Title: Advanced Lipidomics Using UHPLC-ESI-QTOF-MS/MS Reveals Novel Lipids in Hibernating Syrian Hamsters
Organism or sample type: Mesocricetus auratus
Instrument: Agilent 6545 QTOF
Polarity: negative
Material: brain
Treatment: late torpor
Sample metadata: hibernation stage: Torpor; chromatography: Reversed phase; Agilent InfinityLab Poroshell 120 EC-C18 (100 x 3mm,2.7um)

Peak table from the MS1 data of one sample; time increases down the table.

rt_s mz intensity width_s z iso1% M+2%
337 1006.009 1.4e3 168 - - -
338 793.501 8.2e2 3 1 43 -
339 270.251 6.5e2 18 - - -
340 734.913 2.7e3 5 2 71 -
340 775.914 1.3e3 5 2 63 -
340 407.187 6.9e2 36 - - -
341 468.281 2.1e3 3 - - -
342 1119.053 8.3e2 6 2 158 -
343 486.971 8.1e2 3 - - -
343 1131.046 6.7e2 6 - - -
343 170.968 6.5e2 13 - - -
344 1120.055 7.5e2 5 - - -
345 1098.047 3.3e3 6 2 130 -
345 1109.038 2.2e3 5 2 117 -
345 1191.041 6.6e2 5 2 117 -
345 1150.040 1.3e3 5 2 122 -
345 1202.032 7.2e2 4 2 74 -
346 441.032 9.3e2 41 - - -
346 439.378 2.1e3 55 - - -
349 468.281 2.6e3 7 - - -
350 1088.033 5.1e3 5 2 95 -
350 963.520 1.0e3 5 1 67 -
350 1140.025 9.0e2 5 2 90 -
350 1129.034 2.3e3 5 2 114 -
350 1181.025 6.8e2 6 2 118 -
350 1045.523 6.5e2 6 1 79 -
351 1170.034 1.1e3 6 2 93 -
351 514.323 7.6e2 43 - - -
352 102.974 1.1e3 132 - - -
352 226.163 8.2e2 32 - - -
353 780.529 1.6e3 4 1 59 -
354 473.387 1.3e3 5 1 33 -
354 178.944 9.0e2 14 - - -
354 359.030 6.7e2 23 - - -
354 218.995 6.4e2 24 - - -
354 411.383 8.1e2 27 1 40 -
354 227.942 6.8e2 15 - - -
355 348.983 6.8e2 5 - - -
356 440.382 1.0e3 40 - - -
356 160.934 9.3e2 36 - - -
